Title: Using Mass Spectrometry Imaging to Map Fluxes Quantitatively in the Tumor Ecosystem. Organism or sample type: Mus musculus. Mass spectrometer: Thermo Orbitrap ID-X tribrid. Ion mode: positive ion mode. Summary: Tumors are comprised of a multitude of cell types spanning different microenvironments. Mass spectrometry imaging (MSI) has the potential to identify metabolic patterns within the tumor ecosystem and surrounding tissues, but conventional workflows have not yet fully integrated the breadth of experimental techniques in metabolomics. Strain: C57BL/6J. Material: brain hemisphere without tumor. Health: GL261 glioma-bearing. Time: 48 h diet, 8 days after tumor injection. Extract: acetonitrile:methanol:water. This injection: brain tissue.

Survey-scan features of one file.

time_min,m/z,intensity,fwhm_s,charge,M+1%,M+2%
13.30,286.881,9.3e4,25,-,-,-
13.33,220.935,2.4e5,31,1,1,-
13.33,242.917,2.1e5,27,-,-,-
13.33,264.899,1.5e5,25,-,-,-
13.33,144.927,1.0e5,9,-,-,-
13.39,144.927,3.8e5,6,1,1,9
13.43,250.892,1.3e5,10,-,-,-
13.43,290.884,1.1e5,10,-,-,-
13.46,266.866,8.8e4,10,-,-,-
13.49,74.096,8.7e4,23,-,-,-
13.52,160.901,7.7e5,12,1,1,12
13.52,176.875,6.9e5,6,1,2,1
13.52,176.971,4.1e5,18,-,-,-
13.52,176.873,9.1e4,14,1,15,5
13.52,282.840,8.7e4,8,-,-,-
13.52,92.037,6.9e4,46,-,-,-
13.56,94.930,3.8e5,8,-,-,-
13.56,298.814,1.0e5,14,-,-,-
13.56,94.929,7.6e4,8,-,-,-
13.59,144.982,1.1e5,18,1,4,-
13.62,176.875,1.7e6,14,1,1,20
13.65,94.930,4.9e5,10,-,-,-
13.65,314.787,1.5e5,14,-,-,-
13.69,252.883,1.2e5,22,-,-,-
13.69,290.839,8.8e4,20,-,-,-
13.78,176.971,8.0e5,12,-,-,-
13.88,212.095,3.5e5,16,-,-,-
13.92,203.085,4.5e6,8,-,-,-
13.92,176.971,1.3e6,20,1,1,1
13.92,158.961,8.9e4,10,-,-,-
14.09,198.953,1.9e5,16,-,-,-
14.35,176.971,1.2e6,22,-,-,-
14.48,352.935,1.8e5,123,-,-,-
14.48,277.977,7.8e4,125,-,-,-
14.52,176.971,1.2e6,28,-,-,-
14.52,158.961,1.0e5,44,-,-,-
14.55,74.096,8.6e4,28,1,3,-
14.68,198.953,1.7e5,10,-,-,-
14.88,158.961,9.6e4,18,-,-,-
15.08,176.971,1.2e6,26,-,-,-
15.11,144.982,8.2e4,44,-,-,-
15.11,74.096,7.2e4,8,-,-,-
15.21,74.096,7.7e4,10,-,-,-
15.21,144.982,7.5e4,6,1,5,-
15.25,198.953,1.7e5,24,-,-,-
15.44,158.961,9.6e4,10,-,-,-
15.61,122.096,7.1e4,8,-,-,-
15.71,74.096,1.2e5,32,-,-,-
15.78,144.982,1.8e5,26,-,-,-
15.78,122.096,9.4e4,10,1,7,-
